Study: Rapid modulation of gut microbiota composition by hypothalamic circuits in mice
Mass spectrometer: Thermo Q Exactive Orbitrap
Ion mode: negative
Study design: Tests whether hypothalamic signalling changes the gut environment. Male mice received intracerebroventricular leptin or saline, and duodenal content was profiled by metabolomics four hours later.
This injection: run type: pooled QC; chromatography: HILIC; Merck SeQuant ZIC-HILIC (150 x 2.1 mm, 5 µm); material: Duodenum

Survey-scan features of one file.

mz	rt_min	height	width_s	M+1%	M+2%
280.854	31.28	3.9e4	94	-	-
173.057	31.28	3.1e4	55	-	-
148.045	31.28	2.4e4	45	-	-
185.023	31.28	2.2e4	26	-	-
148.016	31.28	2.1e4	68	-	-
279.960	31.28	2.1e4	23	-	-
194.990	31.33	3.5e4	97	-	-
193.088	31.33	2.5e4	39	-	-
181.026	31.33	1.9e4	32	-	-
66.010	31.39	4.5e5	203	-	-
182.983	31.39	4.3e5	45	-	-
135.972	31.39	3.7e5	239	-	-
141.925	31.39	2.3e5	223	-	-
91.027	31.39	1.5e5	19	-	-
188.057	31.39	2.6e4	55	-	-
243.063	31.39	2.5e4	23	-	-
97.005	31.39	2.4e4	32	-	-
255.088	31.39	2.2e4	29	-	-
179.022	31.39	1.8e4	91	-	-
146.961	31.44	5.0e4	42	-	-
211.036	31.44	3.5e4	65	-	-
236.005	31.44	3.2e4	65	-	-
350.126	31.44	2.4e4	32	-	-
162.057	31.44	2.3e4	75	-	-
154.052	31.44	2.2e4	26	-	-
201.125	31.44	1.6e4	36	-	-
61.986	31.49	6.6e4	48	-	-
190.027	31.49	2.6e4	26	-	-
128.996	31.49	2.3e4	52	-	-
86.997	31.49	2.1e4	42	-	-
140.987	31.55	7.4e4	62	-	-
91.991	31.55	4.3e4	55	-	-
187.062	31.55	3.0e4	55	-	-
139.930	31.55	2.2e4	23	-	-
112.956	31.55	2.1e4	32	-	-
137.012	31.60	2.8e4	91	-	-
94.017	31.60	2.5e4	26	-	-
146.948	31.60	2.5e4	58	-	-
143.036	31.60	2.5e4	26	-	-
90.986	31.60	2.5e4	84	-	-
156.068	31.60	2.4e4	49	-	-
152.011	31.60	2.3e4	23	-	-
450.286	31.60	2.2e4	52	-	-
182.922	31.66	7.3e4	49	-	-
137.000	31.66	6.8e4	55	-	-
353.201	31.66	3.1e4	175	-	-
176.844	31.66	2.6e4	49	-	-
160.063	31.66	2.3e4	29	-	-
167.011	31.66	1.6e4	32	-	-
140.011	31.71	6.3e4	36	-	-
147.021	31.71	2.6e4	23	-	-
157.052	31.71	2.2e4	62	-	-
66.010	31.76	4.4e5	32	-	-
83.026	31.76	4.3e5	45	4	-
109.017	31.76	2.6e4	55	-	-
160.017	31.76	2.1e4	55	-	-
197.974	31.76	1.7e4	36	-	-
90.981	31.82	1.5e5	58	-	-
92.011	31.82	3.8e4	29	-	-
167.047	31.82	2.6e4	62	-	-
227.093	31.82	2.4e4	39	-	-
112.897	31.87	3.9e4	78	-	-
780.330	31.87	2.8e4	20	-	-
204.933	31.87	2.2e4	26	-	-
189.863	31.87	2.2e4	32	-	-
91.028	31.93	1.6e5	26	-	-
158.048	31.93	2.4e4	49	-	-
162.844	31.98	2.8e4	45	-	-
87.004	31.98	2.5e4	23	-	-
122.037	31.98	2.4e4	26	-	-
766.543	31.98	2.3e4	26	-	-
101.026	31.98	2.3e4	23	-	-
170.047	31.98	2.3e4	36	-	-
229.013	32.03	5.7e4	146	-	-
137.968	32.03	2.3e4	58	-	-
61.990	32.09	6.5e4	19	-	-
140.011	32.09	6.3e4	13	-	-
112.983	32.09	5.2e4	23	-	-
197.044	32.09	4.1e4	32	-	-
236.005	32.09	2.4e4	42	-	-
162.914	32.09	1.8e4	36	-	-
99.010	32.14	2.3e4	52	-	-
219.015	32.14	2.0e4	23	-	-
82.030	32.14	1.8e4	19	-	-
68.996	32.19	9.2e5	10	-	-
183.005	32.19	1.5e5	39	-	-
183.057	32.19	6.2e4	16	-	-
182.959	32.19	3.0e4	42	-	-
245.947	32.19	2.6e4	39	-	-
216.881	32.19	2.4e4	36	-	-
166.055	32.19	1.9e4	42	-	-
165.057	32.19	1.6e4	26	-	-
132.869	32.25	9.1e5	68	-	-
66.010	32.25	4.4e5	39	-	-
98.908	32.25	2.1e4	32	-	-
135.021	32.30	4.5e4	58	-	-
164.892	32.30	2.4e4	29	-	-
126.982	32.30	2.3e4	32	-	-
467.302	32.36	3.1e4	178	-	-
247.989	32.36	2.2e4	49	-	-
191.108	32.36	2.0e4	39	-	-
194.083	32.41	2.5e4	23	-	-
273.076	32.41	2.2e4	36	-	-
213.000	32.41	2.1e4	23	-	-
132.948	32.41	1.7e4	32	-	-
68.996	32.46	8.9e5	16	-	-
183.005	32.46	1.5e5	23	-	-
137.000	32.46	6.9e4	16	-	-
295.228	32.46	2.1e4	19	-	-
140.011	32.52	5.9e4	26	-	-
215.033	32.52	3.3e4	185	-	-
163.841	32.52	2.0e4	39	-	-
91.018	32.57	3.6e4	55	-	-
144.047	32.57	2.0e4	26	-	-
83.026	32.68	4.4e5	55	4	-
147.971	32.68	3.4e4	19	-	-
211.037	32.68	1.8e4	36	-	-
382.130	32.68	1.8e4	29	-	-
90.981	32.73	1.5e5	23	-	-
